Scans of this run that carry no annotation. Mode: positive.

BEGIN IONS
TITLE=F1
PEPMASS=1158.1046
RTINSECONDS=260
195.029 208
237.109 999
238.122 304
255.108 203
445.789 198
503.344 198
549.807 188
637.008 169
704.707 188
898.786 217
901.862 169
943.992 193
944.039 188
944.979 188
945.021 179
953.300 183
1015.282 159
1047.028 164
END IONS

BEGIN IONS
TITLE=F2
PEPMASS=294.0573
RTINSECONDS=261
104.061 203
117.056 471
130.064 409
132.081 370
143.072 374
144.080 631
145.082 148
158.096 999
159.102 704
160.105 161
197.984 162
207.974 365
209.973 152
222.999 361
223.987 159
224.996 300
238.021 472
240.021 426
END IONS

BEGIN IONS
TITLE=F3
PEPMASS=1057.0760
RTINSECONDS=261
136.073 999
137.020 466
220.931 555
254.167 444
372.880 477
488.417 533
523.262 522
598.914 433
712.320 500
776.184 511
804.000 444
819.077 488
833.938 577
865.815 533
871.747 455
894.329 433
908.635 466
967.555 455
END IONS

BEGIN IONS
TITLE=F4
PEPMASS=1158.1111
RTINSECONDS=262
75.989 95
88.088 122
107.876 86
223.135 113
237.106 999
239.075 95
241.061 95
242.079 174
251.014 99
701.414 106
738.821 122
770.754 113
778.926 86
846.915 90
858.790 90
944.003 219
945.017 88
953.017 97
END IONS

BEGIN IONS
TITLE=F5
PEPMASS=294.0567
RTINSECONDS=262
52.984 174
117.055 285
130.062 307
132.080 473
143.068 156
144.079 999
158.093 779
159.103 800
160.111 166
207.974 369
209.972 421
210.989 181
221.987 174
222.992 258
223.983 186
224.995 347
238.021 429
240.019 357
END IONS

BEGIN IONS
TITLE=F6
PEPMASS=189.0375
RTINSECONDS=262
101.047 338
103.955 451
104.982 999
106.076 306
113.027 314
116.933 266
116.978 370
124.022 290
125.015 346
127.062 411
137.037 282
145.080 338
147.029 266
159.032 346
161.049 322
174.089 306
184.058 354
END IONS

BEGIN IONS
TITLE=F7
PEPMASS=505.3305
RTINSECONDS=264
110.093 36
186.149 33
199.114 34
206.938 33
239.159 47
240.922 32
242.957 36
269.791 38
273.172 40
322.309 35
362.079 37
371.241 34
412.795 38
422.459 34
447.872 34
454.819 33
462.681 40
505.334 999
END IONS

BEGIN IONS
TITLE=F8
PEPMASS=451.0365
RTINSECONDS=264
106.848 346
107.017 306
165.019 313
181.043 393
198.037 300
201.051 266
208.077 406
211.006 466
211.959 300
236.158 346
244.825 273
244.999 999
251.043 273
263.997 266
289.015 340
325.086 420
336.940 260
339.007 286
END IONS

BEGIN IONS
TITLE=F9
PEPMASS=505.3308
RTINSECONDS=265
205.201 54
211.013 87
230.155 57
251.020 61
251.184 56
256.091 70
288.173 62
315.109 62
356.420 57
359.078 56
370.107 60
397.376 61
429.276 54
430.160 73
443.053 54
486.975 65
492.366 54
505.333 999
END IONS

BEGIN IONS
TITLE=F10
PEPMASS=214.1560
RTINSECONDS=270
62.970 162
76.034 221
109.101 171
120.951 150
124.110 154
141.059 154
154.057 175
155.076 183
156.081 308
170.093 196
170.115 191
171.104 999
172.109 445
174.962 154
181.086 162
201.045 179
203.105 216
214.157 558
END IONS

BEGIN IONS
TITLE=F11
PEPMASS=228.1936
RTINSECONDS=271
109.098 522
123.119 511
124.850 556
131.007 534
137.025 454
144.084 465
158.094 999
159.103 545
166.952 454
170.053 488
172.071 431
172.138 500
173.095 431
183.918 431
186.083 488
187.091 454
200.104 511
210.036 443
END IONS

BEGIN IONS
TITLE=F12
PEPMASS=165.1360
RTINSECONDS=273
93.068 290
97.064 470
105.046 120
105.066 370
107.065 639
122.098 350
129.025 230
138.017 200
147.021 999
END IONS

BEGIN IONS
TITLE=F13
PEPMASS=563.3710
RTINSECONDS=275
98.975 110
114.082 85
158.965 105
166.007 98
175.052 113
202.094 95
222.918 85
224.919 95
229.124 105
239.100 110
250.179 188
284.166 113
331.974 130
391.431 113
505.342 95
514.448 88
537.771 88
563.375 999
END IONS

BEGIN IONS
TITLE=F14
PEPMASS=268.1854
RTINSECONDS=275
53.019 420
91.055 410
97.989 380
116.061 370
128.989 390
130.836 480
132.112 400
157.967 380
160.968 519
161.130 599
166.061 380
170.092 460
181.079 829
196.115 749
197.117 999
199.009 470
210.126 490
212.139 400
END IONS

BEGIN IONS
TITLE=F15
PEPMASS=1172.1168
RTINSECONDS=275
152.045 133
175.785 179
249.069 130
250.116 130
250.175 260
251.123 999
252.120 297
416.751 124
523.257 121
638.023 127
770.947 133
772.761 173
811.694 115
851.770 136
856.173 145
865.821 194
943.976 206
981.579 121
END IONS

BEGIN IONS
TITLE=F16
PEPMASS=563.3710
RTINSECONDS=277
111.005 39
133.981 31
198.839 31
222.166 40
250.179 37
276.747 37
317.815 36
335.119 37
353.114 31
379.187 31
403.314 30
480.549 34
480.837 38
498.449 41
530.366 31
557.680 31
561.419 34
563.375 999
END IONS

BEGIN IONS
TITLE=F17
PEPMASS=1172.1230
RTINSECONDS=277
135.001 77
181.783 81
250.167 214
251.125 999
252.129 191
525.824 93
593.772 87
611.459 100
706.939 79
729.610 83
733.728 81
753.801 104
758.426 129
768.104 79
793.768 83
806.769 79
944.977 112
1021.781 102
END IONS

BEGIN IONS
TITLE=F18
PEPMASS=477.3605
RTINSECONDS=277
107.849 74
155.173 84
201.935 86
202.032 95
210.146 74
210.897 74
216.000 71
238.116 86
238.175 92
250.176 999
251.123 193
251.181 185
252.125 97
266.156 107
408.097 72
413.260 97
421.221 76
456.315 82
END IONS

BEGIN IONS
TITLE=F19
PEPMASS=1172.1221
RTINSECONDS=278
123.090 93
144.884 98
194.912 115
232.945 115
250.116 98
250.182 122
251.124 999
252.192 105
322.873 81
414.949 110
420.490 81
509.005 95
713.388 120
776.844 91
860.576 108
943.978 208
947.611 93
1013.026 95
END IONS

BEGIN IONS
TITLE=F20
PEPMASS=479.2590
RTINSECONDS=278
102.090 73
114.129 78
127.052 90
170.092 75
176.160 87
185.012 90
212.977 80
227.929 83
249.053 73
250.176 999
250.251 82
251.123 513
251.180 78
252.131 160
252.185 82
253.191 85
284.180 82
321.127 77
END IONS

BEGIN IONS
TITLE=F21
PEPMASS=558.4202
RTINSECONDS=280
124.999 826
167.006 768
170.110 615
204.170 884
212.061 577
250.989 768
258.873 653
281.946 653
284.821 999
307.964 845
311.091 596
323.106 615
330.098 538
378.250 788
448.120 730
499.449 845
555.224 922
556.825 615
END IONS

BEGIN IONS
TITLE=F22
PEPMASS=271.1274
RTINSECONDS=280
101.944 593
102.104 626
116.072 823
131.091 549
140.925 582
145.064 538
146.096 845
169.073 505
170.095 560
171.106 527
183.086 999
189.912 527
195.096 516
196.187 494
197.106 812
210.132 560
222.131 494
228.110 549
END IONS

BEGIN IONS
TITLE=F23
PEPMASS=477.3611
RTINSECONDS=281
130.136 82
158.093 78
177.987 93
180.033 74
190.137 87
227.089 82
234.741 82
244.756 99
250.175 999
251.121 95
251.177 80
252.186 165
289.354 82
297.866 74
367.160 101
375.965 95
378.060 80
385.187 80
END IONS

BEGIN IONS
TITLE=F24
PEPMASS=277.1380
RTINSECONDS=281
99.986 404
103.955 414
130.079 504
145.969 293
152.893 424
160.187 454
165.892 444
174.894 484
175.105 454
192.011 424
197.041 434
198.940 383
199.918 373
216.943 999
223.099 373
234.948 353
244.112 353
259.133 343
END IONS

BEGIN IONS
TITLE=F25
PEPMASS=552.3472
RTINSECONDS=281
97.107 515
134.975 464
162.977 515
167.936 414
250.198 404
287.954 494
298.203 474
299.221 515
307.151 454
329.174 515
330.185 454
338.231 999
340.232 474
367.683 464
448.289 596
459.215 383
524.547 404
552.345 394
END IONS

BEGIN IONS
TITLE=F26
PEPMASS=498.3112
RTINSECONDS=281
158.957 123
192.884 138
204.899 106
225.155 120
248.131 170
250.177 999
251.176 244
252.189 123
271.127 129
272.137 129
277.138 153
287.934 112
290.150 115
308.915 118
350.880 118
388.138 153
470.272 153
496.052 138
END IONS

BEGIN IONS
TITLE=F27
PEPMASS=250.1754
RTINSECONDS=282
68.064 337
105.069 999
117.071 726
120.086 337
128.056 675
129.062 454
130.073 519
131.949 370
133.103 344
136.090 493
141.065 474
142.075 350
144.092 480
155.087 785
156.090 383
159.083 578
198.927 363
234.945 363
END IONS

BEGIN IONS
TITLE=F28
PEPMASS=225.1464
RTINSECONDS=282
95.089 135
107.085 143
119.083 230
121.101 238
131.083 137
139.039 278
142.163 137
146.990 169
148.081 135
149.093 227
161.128 143
168.076 299
171.130 161
177.087 201
178.092 174
195.102 999
210.125 507
225.147 933
END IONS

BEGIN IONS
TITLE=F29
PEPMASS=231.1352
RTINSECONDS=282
51.977 479
96.089 468
102.076 624
103.054 468
112.991 468
128.064 739
130.079 562
131.083 583
135.084 520
141.022 708
142.079 989
144.869 531
155.073 603
156.973 468
158.098 510
159.073 999
161.059 510
170.104 895
END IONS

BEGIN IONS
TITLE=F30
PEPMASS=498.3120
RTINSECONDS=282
99.050 101
162.094 122
193.088 98
216.964 117
231.843 91
240.876 89
242.182 89
247.128 113
250.178 999
251.177 160
268.193 108
271.121 209
277.138 96
277.171 188
277.967 110
288.982 91
394.798 117
395.217 101
END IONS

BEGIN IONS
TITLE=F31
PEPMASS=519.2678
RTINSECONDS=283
196.982 537
202.102 379
244.103 370
250.198 426
254.819 518
261.091 389
271.087 398
271.128 999
271.264 398
289.151 453
289.181 435
293.168 370
299.921 351
313.860 389
319.236 333
428.280 333
441.316 537
443.326 342
END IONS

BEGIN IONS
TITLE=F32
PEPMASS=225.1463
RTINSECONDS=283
66.009 139
68.920 116
95.092 114
97.068 116
107.086 114
121.064 185
122.070 109
128.926 118
144.058 151
149.058 116
149.095 303
167.073 135
168.078 307
177.089 368
195.101 553
198.990 130
210.123 484
225.147 999
END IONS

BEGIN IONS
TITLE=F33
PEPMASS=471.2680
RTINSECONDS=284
111.081 282
128.030 217
177.043 261
195.104 228
219.260 212
225.143 250
247.127 608
248.137 559
249.135 195
250.149 293
250.176 999
251.131 223
261.143 195
265.139 315
297.804 266
318.912 244
337.243 288
413.855 228
END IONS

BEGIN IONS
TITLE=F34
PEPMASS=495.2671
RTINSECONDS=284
90.937 256
138.905 290
245.117 267
247.131 395
248.129 552
250.173 999
251.125 238
265.143 232
269.213 279
271.127 383
271.175 267
284.945 267
308.006 314
312.961 256
313.969 226
328.379 296
356.134 302
430.887 232
END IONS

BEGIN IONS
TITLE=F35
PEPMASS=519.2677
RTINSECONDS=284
167.060 339
177.022 321
180.110 293
227.145 348
250.182 394
264.032 403
268.188 550
271.090 339
271.127 999
272.133 578
272.919 312
273.110 358
333.983 568
347.280 431
352.029 467
355.286 422
402.212 440
501.154 358
END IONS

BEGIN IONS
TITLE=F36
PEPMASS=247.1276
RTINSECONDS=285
85.934 388
91.048 552
103.050 410
105.067 477
109.011 380
128.060 693
129.069 999
130.073 388
131.084 373
140.939 418
141.067 373
141.083 388
143.084 992
145.100 671
157.103 403
161.095 738
173.096 388
185.130 574
END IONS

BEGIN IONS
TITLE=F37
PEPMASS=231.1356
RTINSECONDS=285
103.053 200
105.070 320
106.061 193
115.053 341
116.058 271
118.074 348
119.084 482
121.100 208
128.061 299
129.071 401
131.082 313
132.085 310
142.075 464
143.086 999
145.100 422
155.082 246
185.125 302
229.184 257
END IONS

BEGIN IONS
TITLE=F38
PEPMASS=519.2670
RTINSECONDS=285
177.032 89
186.075 125
196.103 125
209.039 105
213.239 120
269.190 138
271.126 999
271.170 109
272.138 259
273.111 103
273.140 134
289.139 176
290.136 140
291.147 87
362.992 116
420.800 103
437.232 89
454.933 91
END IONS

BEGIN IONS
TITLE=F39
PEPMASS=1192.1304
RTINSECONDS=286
258.783 180
267.149 185
269.147 193
271.126 999
272.130 269
273.143 180
274.150 185
289.134 243
290.143 189
350.131 201
529.793 227
701.914 214
714.771 172
738.756 193
775.774 227
831.095 197
923.648 193
944.000 264
END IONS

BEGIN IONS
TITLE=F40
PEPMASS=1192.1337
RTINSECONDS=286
249.110 190
267.153 200
271.129 999
272.121 342
272.144 271
277.171 190
290.153 205
292.909 200
321.130 205
398.095 238
468.077 190
491.854 190
727.396 195
788.376 214
793.235 200
844.623 219
859.718 190
898.512 243
END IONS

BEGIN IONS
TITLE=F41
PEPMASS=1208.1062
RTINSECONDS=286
120.914 191
129.990 227
166.857 245
210.770 233
271.135 263
287.101 999
288.105 449
289.096 221
450.157 180
530.063 215
621.114 215
633.251 239
685.439 335
750.215 245
787.102 197
815.708 257
887.259 269
944.997 191
END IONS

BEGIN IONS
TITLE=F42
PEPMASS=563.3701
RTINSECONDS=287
165.088 215
168.071 254
179.966 248
250.176 203
255.019 254
259.213 198
311.281 209
312.265 226
372.204 220
378.834 226
390.884 209
435.116 215
443.267 203
453.801 220
483.883 220
561.225 327
561.350 999
563.376 598
END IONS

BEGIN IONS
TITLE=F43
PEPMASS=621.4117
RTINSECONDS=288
171.059 163
187.133 176
202.114 181
212.998 172
247.066 235
321.159 163
327.216 226
331.199 163
364.838 185
372.900 167
376.784 181
414.868 212
438.836 181
443.145 181
446.365 176
453.131 235
461.204 230
621.419 999
END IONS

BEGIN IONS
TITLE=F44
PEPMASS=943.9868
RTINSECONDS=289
107.005 284
184.172 251
216.923 251
227.104 245
436.080 232
470.821 206
537.393 219
542.870 264
566.998 251
579.004 239
637.989 245
666.109 251
741.583 213
766.743 251
769.805 232
778.272 271
786.483 239
943.998 999
END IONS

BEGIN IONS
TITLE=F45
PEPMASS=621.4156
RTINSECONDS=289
102.064 106
226.193 70
259.935 100
321.177 70
358.852 98
360.214 70
393.758 78
395.197 100
421.033 76
423.192 76
427.840 102
476.769 104
503.314 78
530.064 78
533.966 81
555.567 74
569.028 72
621.413 999
END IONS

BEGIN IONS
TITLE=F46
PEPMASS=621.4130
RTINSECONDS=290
175.052 35
194.896 31
234.969 32
280.154 32
284.052 27
303.152 35
333.114 39
413.883 31
441.149 31
448.331 35
476.921 34
477.908 35
487.322 30
523.244 29
538.464 31
546.382 34
559.077 29
621.417 999
END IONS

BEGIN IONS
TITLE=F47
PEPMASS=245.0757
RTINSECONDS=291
69.079 276
135.003 871
144.085 850
158.105 850
160.071 722
166.079 595
171.085 956
171.210 680
186.078 871
187.104 956
218.027 999
END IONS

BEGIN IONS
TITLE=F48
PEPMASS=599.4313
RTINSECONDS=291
101.095 555
117.091 999
118.096 511
175.128 488
179.027 477
235.073 477
251.178 411
271.045 333
279.123 333
280.861 411
329.242 389
338.824 355
381.897 366
428.865 344
499.076 389
507.493 533
535.821 699
561.098 477
END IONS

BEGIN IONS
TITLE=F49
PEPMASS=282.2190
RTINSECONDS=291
67.901 81
116.952 98
126.898 96
145.962 88
169.055 133
181.092 83
182.094 106
184.109 106
196.116 209
197.118 455
199.134 65
210.128 433
211.134 81
215.095 91
245.910 121
259.114 96
265.110 103
282.219 999
END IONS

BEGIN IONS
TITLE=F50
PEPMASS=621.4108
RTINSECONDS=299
196.963 182
261.110 187
312.968 210
332.892 168
336.921 163
349.041 215
354.026 173
414.860 257
432.095 163
442.031 266
454.934 177
483.463 215
504.157 196
519.267 215
521.147 163
547.033 182
619.409 733
621.419 999
END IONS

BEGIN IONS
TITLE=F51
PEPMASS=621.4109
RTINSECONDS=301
71.092 902
161.937 999
248.222 822
254.905 693
256.047 758
264.981 822
276.042 709
294.865 725
327.259 741
383.096 790
396.195 902
401.115 919
411.457 709
417.003 822
511.289 790
579.210 967
592.036 758
619.404 709
END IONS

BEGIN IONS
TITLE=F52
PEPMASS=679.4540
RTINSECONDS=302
108.955 157
133.985 180
154.985 208
213.940 137
327.108 145
329.900 165
338.901 141
347.262 165
356.187 188
380.413 168
404.855 172
458.976 165
492.410 184
497.853 145
505.334 200
518.778 149
544.206 172
679.464 999
END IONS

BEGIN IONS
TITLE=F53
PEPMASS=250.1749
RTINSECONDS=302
99.044 386
105.068 339
106.067 999
107.110 292
126.132 537
128.102 245
149.119 377
158.927 254
160.194 349
162.127 358
163.130 349
164.135 386
204.176 368
209.114 500
220.112 358
229.850 519
234.968 481
248.233 698
END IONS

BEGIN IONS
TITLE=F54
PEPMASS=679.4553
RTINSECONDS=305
226.947 23
227.935 24
252.973 22
315.102 24
384.320 25
391.935 24
437.169 37
461.815 28
466.842 25
471.148 23
473.064 24
487.423 23
585.227 27
587.010 23
610.125 24
632.394 25
677.913 29
679.460 999
END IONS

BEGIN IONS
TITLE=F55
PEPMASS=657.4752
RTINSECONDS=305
99.078 521
115.074 436
117.105 361
316.779 298
332.203 574
338.003 468
338.820 404
339.168 351
353.005 489
362.927 425
396.821 372
437.186 999
438.181 446
470.531 361
474.906 340
514.967 478
527.701 414
528.177 372
END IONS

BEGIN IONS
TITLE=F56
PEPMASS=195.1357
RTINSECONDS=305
91.063 310
102.927 310
109.067 257
112.953 280
120.947 348
134.059 318
149.133 333
150.051 681
150.996 340
151.061 999
164.069 416
166.829 114
167.060 288
174.967 333
192.983 272
END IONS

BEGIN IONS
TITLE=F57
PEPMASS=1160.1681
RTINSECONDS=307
144.008 123
205.997 123
237.079 192
237.107 142
239.160 999
240.158 129
241.061 183
242.077 173
291.113 167
476.868 154
569.113 192
659.932 142
770.942 145
861.563 123
943.962 164
943.997 347
944.981 173
1115.021 132
END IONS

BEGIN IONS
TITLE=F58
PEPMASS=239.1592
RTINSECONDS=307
64.055 295
115.055 386
133.093 325
135.112 272
136.020 363
139.948 379
145.962 204
152.952 340
155.076 257
156.074 818
167.081 295
169.081 295
170.094 220
171.102 999
184.113 318
196.112 545
197.119 303
209.109 272
END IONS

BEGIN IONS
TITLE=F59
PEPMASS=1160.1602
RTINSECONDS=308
128.062 112
133.978 87
235.158 89
237.116 91
239.163 999
243.081 165
243.158 94
421.229 96
471.140 94
579.435 87
622.285 98
650.898 91
805.621 87
806.672 91
860.278 91
891.813 127
1016.933 87
1140.104 100
END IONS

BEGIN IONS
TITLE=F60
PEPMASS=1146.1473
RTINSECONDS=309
224.129 291
225.137 291
226.142 372
348.290 300
355.346 354
510.146 291
657.812 300
666.787 354
724.821 372
842.247 381
844.738 418
844.987 345
871.741 363
910.484 281
944.002 999
945.034 336
977.325 272
1078.916 272
END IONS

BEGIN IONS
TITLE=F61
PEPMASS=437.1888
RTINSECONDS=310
140.901 525
200.011 535
204.942 494
205.983 434
240.907 383
245.978 545
268.987 474
309.100 626
310.242 373
313.148 504
315.127 494
321.195 394
323.131 474
342.844 383
347.113 565
350.869 424
368.198 535
437.190 999
END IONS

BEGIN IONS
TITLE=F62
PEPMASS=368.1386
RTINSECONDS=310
108.964 443
127.909 370
168.972 362
214.001 443
222.122 379
224.048 370
226.043 491
236.057 516
252.042 370
254.061 999
266.059 798
268.254 379
270.052 725
271.063 419
276.080 379
282.053 387
298.086 370
312.106 370
END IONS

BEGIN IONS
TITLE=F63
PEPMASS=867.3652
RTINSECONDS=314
156.954 24
286.971 20
369.222 23
400.218 20
407.972 22
437.192 82
438.191 34
453.165 999
454.171 271
455.167 114
456.166 29
END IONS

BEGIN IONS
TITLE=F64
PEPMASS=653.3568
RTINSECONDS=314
150.093 91
185.088 79
239.155 75
246.975 91
272.140 77
301.767 107
368.313 87
394.833 85
404.070 77
431.977 89
434.070 83
437.191 999
438.197 161
439.200 309
439.257 109
440.208 93
487.911 117
504.135 81
END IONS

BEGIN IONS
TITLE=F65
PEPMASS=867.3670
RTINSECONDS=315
132.987 51
236.105 67
332.065 43
348.747 61
349.841 54
354.244 49
437.194 45
438.198 45
442.140 51
449.423 62
453.168 999
454.085 65
454.164 198
455.167 101
456.164 85
577.056 46
612.970 43
637.732 51
END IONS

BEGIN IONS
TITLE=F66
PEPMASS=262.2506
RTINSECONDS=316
70.042 999
84.037 540
101.952 917
106.066 688
116.932 704
120.077 786
133.005 573
148.109 753
160.976 540
173.095 721
174.084 770
176.144 475
178.152 950
185.937 458
205.164 835
218.924 262
231.098 622
END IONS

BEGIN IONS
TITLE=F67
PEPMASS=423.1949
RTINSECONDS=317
128.987 190
132.989 195
156.953 195
186.146 195
227.082 180
243.065 229
243.087 185
269.196 224
271.753 214
303.135 288
306.077 195
309.212 200
313.196 224
313.226 185
318.148 297
324.230 195
375.217 200
423.195 999
END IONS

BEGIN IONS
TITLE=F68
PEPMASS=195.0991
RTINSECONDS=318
95.046 999
106.066 318
115.051 307
119.047 351
121.024 252
122.039 417
128.867 483
135.960 593
149.022 384
149.065 680
151.060 395
163.071 351
165.019 494
174.970 724
179.088 285
END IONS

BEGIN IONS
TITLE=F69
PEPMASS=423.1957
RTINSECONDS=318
137.081 356
148.080 310
153.129 279
184.117 426
197.080 302
233.148 364
266.171 341
269.830 380
282.133 302
295.186 287
318.074 364
319.929 426
341.228 302
359.130 333
359.240 364
388.801 318
402.751 310
423.195 999
END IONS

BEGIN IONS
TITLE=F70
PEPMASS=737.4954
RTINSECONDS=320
133.978 66
205.164 86
226.947 80
240.935 72
282.127 77
291.154 70
344.862 75
359.036 66
401.222 86
492.790 80
520.756 77
540.873 68
569.497 70
577.419 66
613.818 72
652.930 66
725.577 101
737.501 999
END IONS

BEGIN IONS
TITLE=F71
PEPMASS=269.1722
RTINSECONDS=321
79.891 431
111.079 836
119.080 629
121.098 405
122.101 396
135.082 413
137.094 637
149.134 999
151.148 758
161.135 405
163.079 422
167.102 396
167.145 680
184.044 413
191.145 405
195.143 431
226.144 413
234.954 413
END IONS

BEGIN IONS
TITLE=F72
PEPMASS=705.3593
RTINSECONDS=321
165.027 97
224.030 95
226.947 103
243.090 105
245.083 116
247.147 140
291.156 219
342.243 108
434.904 127
437.192 999
438.199 119
438.206 227
439.195 129
439.273 119
474.932 103
501.283 100
556.947 95
702.531 103
END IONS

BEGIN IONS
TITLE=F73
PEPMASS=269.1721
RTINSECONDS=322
96.093 367
107.085 482
109.102 924
111.078 476
121.098 401
122.069 387
123.121 360
125.091 598
133.102 387
135.079 449
137.096 612
139.078 523
149.131 999
151.147 584
160.129 394
167.144 877
209.163 380
234.945 374
END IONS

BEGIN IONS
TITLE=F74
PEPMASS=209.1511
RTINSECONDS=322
91.057 275
92.061 366
105.071 427
107.088 328
113.963 244
119.091 290
137.095 389
147.089 282
153.087 412
161.095 343
162.028 320
172.938 404
179.104 999
183.953 412
193.119 610
194.133 412
195.148 374
209.152 793
END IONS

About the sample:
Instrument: maXis
Extract: methanol
Run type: standard
Dose: 10 µM
Dataset: NIH Pharmacologically Active Library
MassIVE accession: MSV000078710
